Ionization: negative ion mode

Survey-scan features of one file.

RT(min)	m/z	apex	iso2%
8.32	245.044	3.8e6	-
8.32	134.986	1.3e6	-
8.34	279.053	1.9e8	2
8.34	136.033	5.8e7	-
8.34	278.057	4.9e7	-
8.34	75.009	1.0e7	-
8.34	135.025	1.0e7	-
8.34	313.024	9.6e6	3
8.34	89.025	3.9e6	-
8.34	431.051	3.1e6	6
8.34	295.013	3.0e6	6
8.34	293.049	1.8e6	-
8.37	137.034	1.3e7	-
8.37	134.989	5.6e6	-
8.37	135.013	1.3e6	-
8.37	272.071	7.8e5	-
8.39	136.033	4.7e7	-
8.39	279.038	1.3e6	-
8.39	279.041	1.2e6	-
8.39	135.048	1.2e6	-
8.44	115.004	6.1e6	-
8.44	309.047	3.9e6	5
8.44	87.009	3.5e6	-
8.44	135.073	2.6e6	-
8.44	315.058	1.0e6	-
8.44	101.005	6.1e5	-
8.46	281.052	2.2e7	3
8.46	158.994	7.5e5	-
8.51	144.007	1.6e6	-
8.51	145.005	1.6e6	-
8.51	210.983	8.0e5	-
8.54	291.036	3.2e7	3
8.54	96.970	7.3e6	-
8.54	289.038	5.9e6	-
8.54	182.988	5.2e6	-
8.54	288.041	1.4e6	-
8.54	279.060	1.3e6	-
8.54	226.013	9.7e5	-
8.54	196.986	6.4e5	-
8.54	127.004	5.7e5	-
8.56	145.014	9.2e8	1
8.56	115.004	2.0e7	-
8.56	180.991	1.2e7	-
8.56	129.020	6.3e6	-
8.56	174.041	5.5e6	-
8.56	99.009	2.7e6	-
8.56	197.808	1.9e6	-
8.56	323.043	1.8e6	-
8.56	195.811	1.5e6	-
8.56	199.805	1.2e6	-
8.56	192.023	1.0e6	-
8.56	216.994	8.7e5	-
8.59	71.014	3.4e6	-
8.59	214.997	2.3e6	-
8.59	318.065	6.6e5	-
8.61	337.042	3.5e6	-
8.61	335.043	2.5e6	-
8.61	161.009	2.8e6	-
8.61	144.965	6.4e5	-
8.61	181.995	5.9e5	-
8.64	173.009	2.1e7	-
8.64	98.967	2.8e6	-
8.64	145.063	2.5e6	-
8.64	208.986	2.4e6	-
8.64	128.036	1.3e6	-
8.64	118.051	8.0e5	-
8.64	334.047	7.6e5	-
8.64	317.033	5.5e5	-
8.66	135.035	1.0e6	-
8.66	246.026	7.7e5	-
8.66	88.004	7.2e5	-
8.68	163.074	8.0e5	-
8.71	135.025	1.1e6	-
8.71	292.073	6.5e5	35
8.73	201.052	3.8e6	-
8.73	117.019	1.6e6	-
8.73	345.076	8.7e5	5
8.76	327.058	1.6e6	3
8.76	130.051	1.2e6	-
8.76	313.024	9.2e5	-
8.78	94.981	1.8e6	-
8.83	99.009	2.2e6	-
8.83	117.019	1.4e6	-
8.85	439.149	7.0e5	-
8.86	309.064	7.9e6	11
8.86	195.051	3.7e6	-
8.86	308.068	2.0e6	-
8.86	145.009	7.3e5	-
8.88	165.041	1.8e7	1
8.88	339.075	2.8e6	-
8.90	338.079	6.8e5	-
8.91	115.004	2.4e6	-
8.91	142.999	1.5e6	-
8.91	71.014	8.6e5	-
8.91	145.020	5.9e5	-
8.93	96.970	2.4e6	-
8.93	175.025	1.5e6	-
8.93	365.054	7.6e5	-
8.93	145.021	5.9e5	-
8.96	94.981	2.4e6	-
9.01	353.054	1.3e6	-
9.03	99.009	2.1e6	-
9.03	142.999	1.8e6	-
9.03	383.048	5.7e5	-
9.05	226.997	8.1e6	-
9.06	228.994	2.8e6	-
9.06	265.057	8.9e5	-
9.08	319.049	4.7e6	6
9.08	349.059	2.0e6	-
9.08	318.052	1.3e6	-
9.10	146.059	2.0e7	-
9.10	375.038	3.1e6	2
9.10	128.049	1.4e6	-
9.10	393.049	1.4e6	3
9.13	87.009	6.9e6	-
9.15	374.043	1.1e6	-
9.15	86.001	9.8e5	-
9.15	365.037	8.5e5	-
9.18	71.014	2.0e6	-
9.18	351.074	1.5e6	-
9.18	359.060	7.3e5	-
9.20	189.004	8.5e5	-
9.23	175.025	2.9e9	-
9.23	174.017	5.6e6	-
9.23	838.141	1.6e6	-
9.23	350.050	8.1e5	-
9.25	437.021	6.4e5	-
9.27	375.003	2.5e6	-
9.27	86.001	2.2e6	-
9.27	211.002	1.5e6	-
9.27	389.014	8.0e5	-
9.27	88.012	7.3e5	-
9.30	96.970	7.3e5	-
9.30	157.015	5.6e5	-
9.32	175.033	4.4e7	-
9.32	175.031	4.3e7	-
9.32	174.963	1.5e7	-
9.32	175.089	1.0e7	-
9.32	175.038	7.3e6	-
9.32	351.074	3.0e6	-
9.32	85.030	1.6e6	-
9.32	351.080	1.5e6	-
9.32	112.988	1.1e6	-
9.32	354.065	8.0e5	-
9.32	231.063	5.7e5	-
9.35	87.009	1.7e7	-
9.35	131.046	9.9e5	-
9.35	117.008	7.2e5	-
9.37	83.014	9.9e5	-
9.40	175.025	3.5e9	1
9.40	351.058	1.5e8	3
9.40	115.004	6.4e7	-
9.40	186.005	2.2e7	-
9.40	362.037	9.9e6	-
9.40	127.004	8.9e6	-
9.40	114.020	4.8e6	-
9.40	113.025	4.8e6	-
9.40	101.025	1.7e6	-
9.40	421.097	9.3e5	-
9.40	549.058	5.8e5	-
9.42	373.040	5.5e6	-
9.42	393.014	9.2e5	-
9.42	131.035	1.5e6	-
9.42	361.048	1.2e6	-
9.42	73.029	8.3e5	-
9.44	571.055	5.6e5	-
9.44	253.003	1.9e6	-
9.44	174.973	1.1e6	-
9.49	175.019	5.1e7	-
9.49	175.018	2.9e7	-
9.49	351.042	2.6e6	-
9.49	86.001	1.9e6	-
9.49	117.019	1.4e6	-
9.49	351.036	1.0e6	-
9.49	157.014	9.7e5	-
9.52	359.044	3.3e7	-
9.52	358.047	8.2e6	-
9.52	349.060	2.6e6	-
9.52	347.044	1.2e6	-
9.52	142.999	8.3e5	-
9.52	348.063	8.0e5	-
9.52	161.046	7.3e5	-
9.52	455.086	5.8e5	-
9.52	88.004	5.6e5	-
9.54	99.009	2.4e6	-
9.54	307.081	1.2e6	-
9.54	535.075	5.7e5	-
9.57	136.033	6.7e5	-
9.59	146.046	1.1e7	-
9.59	395.065	3.2e6	-
9.59	154.999	6.5e5	-
9.59	110.025	6.5e5	-
9.61	306.077	8.1e6	-
9.61	351.042	1.4e6	-
9.61	175.005	1.4e6	-
9.61	359.059	1.2e6	-
9.61	359.028	1.2e6	-
9.69	128.036	9.7e6	-
9.69	534.123	3.8e6	-
9.69	148.050	7.6e5	-
